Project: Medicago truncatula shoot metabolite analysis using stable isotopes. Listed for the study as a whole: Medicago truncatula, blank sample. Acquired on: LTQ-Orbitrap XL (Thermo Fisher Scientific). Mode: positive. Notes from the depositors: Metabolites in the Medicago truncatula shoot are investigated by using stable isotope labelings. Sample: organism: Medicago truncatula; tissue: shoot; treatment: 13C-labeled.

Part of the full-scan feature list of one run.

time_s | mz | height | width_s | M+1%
1475 | 402.215 | 1.8e5 | 12 | -
1475 | 185.182 | 1.7e5 | 16 | -
1475 | 501.272 | 1.7e5 | 14 | -
1475 | 482.270 | 1.6e5 | 9 | -
1475 | 403.219 | 1.5e5 | 12 | -
1475 | 187.189 | 1.5e5 | 16 | -
1475 | 401.212 | 1.4e5 | 12 | -
1475 | 497.259 | 1.4e5 | 12 | -
1475 | 1105.508 | 1.3e5 | 9 | -
1475 | 184.179 | 1.3e5 | 16 | -
1477 | 403.211 | 5.6e5 | 9 | -
1477 | 402.208 | 4.7e5 | 9 | -
1477 | 404.215 | 3.9e5 | 9 | 36
1477 | 401.204 | 3.2e5 | 9 | -
1477 | 973.466 | 2.7e5 | 9 | 55
1477 | 400.201 | 1.7e5 | 9 | -
1477 | 396.188 | 1.6e5 | 9 | -
1477 | 695.383 | 1.5e5 | 11 | 69
1477 | 397.191 | 1.4e5 | 9 | -
1477 | 395.184 | 1.4e5 | 9 | -
1477 | 1122.535 | 1.2e5 | 9 | 69
1479 | 377.135 | 2.2e5 | 9 | -
1479 | 694.380 | 1.7e5 | 11 | -
1479 | 692.374 | 1.6e5 | 11 | -
1479 | 693.377 | 1.5e5 | 11 | -
1479 | 378.138 | 1.4e5 | 9 | -
1481 | 301.205 | 3.7e5 | 11 | -
1481 | 300.202 | 3.0e5 | 11 | -
1481 | 302.209 | 2.7e5 | 11 | -
1481 | 299.199 | 2.3e5 | 11 | -
1481 | 318.232 | 1.8e5 | 9 | -
1481 | 317.228 | 1.6e5 | 9 | -
1481 | 319.235 | 1.4e5 | 9 | -
1481 | 298.195 | 1.4e5 | 11 | -
1481 | 303.212 | 1.3e5 | 9 | -
1483 | 451.269 | 3.0e5 | 9 | -
1483 | 452.272 | 3.0e5 | 9 | -
1483 | 450.265 | 2.6e5 | 9 | -
1483 | 453.275 | 1.8e5 | 9 | -
1483 | 449.262 | 1.7e5 | 9 | -
1483 | 352.233 | 1.2e5 | 68 | -
1483 | 448.259 | 1.2e5 | 9 | -
1488 | 822.915 | 1.7e5 | 10 | 84
1491 | 568.309 | 1.6e5 | 10 | -
1491 | 567.306 | 1.5e5 | 10 | -
1491 | 569.312 | 1.2e5 | 10 | -
1491 | 585.270 | 1.2e5 | 10 | -
1493 | 1299.736 | 1.3e5 | 9 | 121
1496 | 1435.791 | 2.3e5 | 9 | 140
1496 | 736.871 | 2.2e5 | 9 | 122
1496 | 736.369 | 1.4e5 | 14 | -
1496 | 1433.784 | 1.2e5 | 9 | 132
1498 | 528.226 | 5.7e5 | 9 | -
1498 | 529.229 | 4.3e5 | 9 | -
1498 | 530.232 | 3.7e5 | 9 | -
1498 | 531.236 | 2.8e5 | 9 | -
1498 | 549.296 | 2.6e5 | 9 | -
1498 | 548.293 | 2.5e5 | 9 | -
1498 | 532.239 | 2.4e5 | 9 | -
1498 | 550.300 | 2.3e5 | 12 | -
1498 | 547.289 | 2.1e5 | 9 | -
1498 | 533.242 | 1.9e5 | 9 | -
1498 | 1452.818 | 1.9e5 | 12 | 120
1498 | 546.286 | 1.8e5 | 9 | -
1498 | 545.283 | 1.6e5 | 9 | -
1498 | 453.113 | 1.5e5 | 9 | 42
1498 | 534.246 | 1.5e5 | 9 | -
1498 | 551.303 | 1.5e5 | 9 | 52
1498 | 544.279 | 1.3e5 | 9 | -
1498 | 536.253 | 1.3e5 | 9 | -
1498 | 535.249 | 1.3e5 | 9 | -
1498 | 543.276 | 1.2e5 | 9 | -
1500 | 102.128 | 2.6e5 | 11 | -
1500 | 461.289 | 1.7e5 | 9 | -
1500 | 462.292 | 1.5e5 | 9 | -
1505 | 526.336 | 5.9e5 | 9 | -
1505 | 524.329 | 5.5e5 | 9 | -
1505 | 527.339 | 3.7e5 | 9 | -
1505 | 523.326 | 3.6e5 | 9 | -
1505 | 522.322 | 3.2e5 | 11 | -
1505 | 521.319 | 2.1e5 | 9 | -
1507 | 495.295 | 6.4e5 | 9 | -
1507 | 499.308 | 5.7e5 | 9 | -
1507 | 494.291 | 5.2e5 | 9 | -
1507 | 177.149 | 3.5e5 | 9 | -
1507 | 493.288 | 3.3e5 | 9 | -
1507 | 492.284 | 2.8e5 | 9 | -
1507 | 491.281 | 2.5e5 | 9 | -
1507 | 490.278 | 2.0e5 | 9 | -
1507 | 502.257 | 1.9e5 | 9 | -
1507 | 503.260 | 1.8e5 | 9 | -
1507 | 480.275 | 1.6e5 | 9 | -
1507 | 489.274 | 1.5e5 | 9 | -
1507 | 481.278 | 1.5e5 | 9 | -
1507 | 479.271 | 1.4e5 | 9 | -
1507 | 501.253 | 1.4e5 | 9 | -
1507 | 500.250 | 1.2e5 | 9 | -
1511 | 569.313 | 6.5e5 | 9 | 49
1511 | 583.329 | 6.4e5 | 9 | -
1511 | 567.306 | 5.9e5 | 11 | -
1511 | 417.234 | 4.5e5 | 9 | -
1511 | 566.303 | 4.3e5 | 9 | -
1511 | 361.172 | 4.1e5 | 9 | -
1511 | 613.367 | 3.9e5 | 9 | -
1511 | 416.231 | 3.8e5 | 9 | -
1511 | 582.326 | 3.8e5 | 9 | -
1511 | 360.168 | 3.6e5 | 9 | -
1511 | 418.238 | 3.5e5 | 9 | -
1511 | 612.364 | 3.0e5 | 9 | -
1511 | 362.175 | 2.8e5 | 9 | -
1511 | 614.371 | 2.7e5 | 9 | 44
1511 | 565.299 | 2.7e5 | 9 | -
1511 | 415.228 | 2.7e5 | 9 | -
1511 | 512.247 | 2.5e5 | 11 | -
1511 | 590.291 | 2.5e5 | 9 | -
1511 | 581.322 | 2.4e5 | 9 | -
1511 | 511.243 | 2.3e5 | 11 | -
1511 | 359.165 | 2.1e5 | 9 | -
1511 | 513.250 | 2.0e5 | 11 | 46
1511 | 589.288 | 1.9e5 | 9 | -
1511 | 611.361 | 1.8e5 | 9 | -
1511 | 591.295 | 1.7e5 | 9 | 50
1511 | 564.296 | 1.6e5 | 9 | -
1511 | 303.130 | 1.5e5 | 11 | -
1511 | 510.240 | 1.5e5 | 9 | -
1511 | 580.319 | 1.5e5 | 9 | -
1511 | 304.133 | 1.5e5 | 11 | -
1511 | 343.161 | 1.4e5 | 9 | -
1511 | 414.224 | 1.2e5 | 9 | -
1511 | 610.357 | 1.2e5 | 9 | -
1511 | 303.632 | 1.2e5 | 9 | -
1511 | 588.285 | 1.2e5 | 9 | -
1513 | 1127.596 | 3.6e5 | 9 | 40
1513 | 1126.593 | 3.2e5 | 9 | -
1513 | 1125.589 | 1.6e5 | 9 | -
1513 | 1166.726 | 1.5e5 | 9 | 94
1513 | 1164.720 | 1.2e5 | 9 | 101
1515 | 719.279 | 5.1e5 | 9 | 59
1515 | 1267.561 | 3.8e5 | 9 | 69
1515 | 1399.604 | 3.7e5 | 9 | 71
1515 | 1416.630 | 3.4e5 | 9 | 65
1515 | 1135.519 | 2.6e5 | 9 | 51
1515 | 519.332 | 1.3e5 | 9 | -
1518 | 519.323 | 1.8e5 | 13 | -
1518 | 522.333 | 1.5e5 | 13 | 55
1518 | 497.250 | 1.4e5 | 11 | -
1518 | 457.307 | 1.3e5 | 9 | -
1518 | 498.253 | 1.2e5 | 13 | -
1518 | 453.113 | 1.2e5 | 11 | 38
1520 | 471.255 | 6.4e5 | 11 | -
1520 | 468.244 | 6.1e5 | 11 | -
1520 | 470.251 | 5.9e5 | 11 | -
1520 | 467.241 | 5.9e5 | 9 | -
1520 | 469.248 | 5.8e5 | 11 | -
1520 | 466.238 | 5.5e5 | 11 | -
1520 | 465.234 | 5.0e5 | 11 | -
1520 | 1300.739 | 4.3e5 | 11 | 105
1520 | 464.231 | 3.8e5 | 9 | -
1520 | 463.228 | 2.7e5 | 9 | -
1520 | 990.492 | 2.5e5 | 9 | 46
1520 | 1298.733 | 2.4e5 | 16 | -
1520 | 521.329 | 2.0e5 | 11 | -
1520 | 520.326 | 2.0e5 | 13 | -
1520 | 455.316 | 1.6e5 | 11 | 28
1520 | 669.847 | 1.4e5 | 9 | 116
1520 | 518.319 | 1.4e5 | 11 | -
1520 | 955.455 | 1.4e5 | 9 | -
1520 | 462.224 | 1.3e5 | 9 | -
1520 | 1296.726 | 1.3e5 | 18 | 124
1520 | 1316.762 | 1.2e5 | 13 | 119
1522 | 1299.736 | 3.2e5 | 11 | -
1527 | 1163.680 | 2.2e5 | 10 | 110
1527 | 1162.677 | 1.8e5 | 10 | -
1527 | 736.871 | 1.5e5 | 12 | 120
1527 | 1161.674 | 1.5e5 | 10 | -
1527 | 623.281 | 1.2e5 | 14 | -
1527 | 1160.670 | 1.2e5 | 10 | -
1532 | 861.291 | 3.9e5 | 13 | -
1532 | 862.294 | 3.8e5 | 13 | -
1532 | 863.297 | 3.4e5 | 13 | 68
1532 | 860.287 | 3.3e5 | 13 | -
1532 | 859.284 | 2.6e5 | 13 | -
1532 | 858.281 | 1.7e5 | 13 | -
1532 | 856.274 | 1.3e5 | 10 | -
1532 | 857.277 | 1.3e5 | 13 | -
1532 | 855.270 | 1.2e5 | 13 | -
1534 | 1284.588 | 6.1e5 | 10 | 69
1534 | 1003.476 | 2.3e5 | 10 | 45
1534 | 989.460 | 2.0e5 | 10 | 58
1534 | 543.334 | 1.8e5 | 10 | 48
1534 | 857.418 | 1.7e5 | 10 | -
1534 | 1289.543 | 1.6e5 | 10 | 66
1537 | 541.327 | 2.5e5 | 10 | -
1537 | 542.331 | 2.5e5 | 10 | -
1537 | 540.324 | 1.9e5 | 10 | -
1542 | 1105.508 | 5.1e5 | 12 | 58
1542 | 1237.550 | 4.3e5 | 12 | 70
1542 | 1254.577 | 4.0e5 | 12 | 67
1542 | 638.252 | 2.4e5 | 10 | -
1542 | 1296.726 | 2.3e5 | 12 | 128
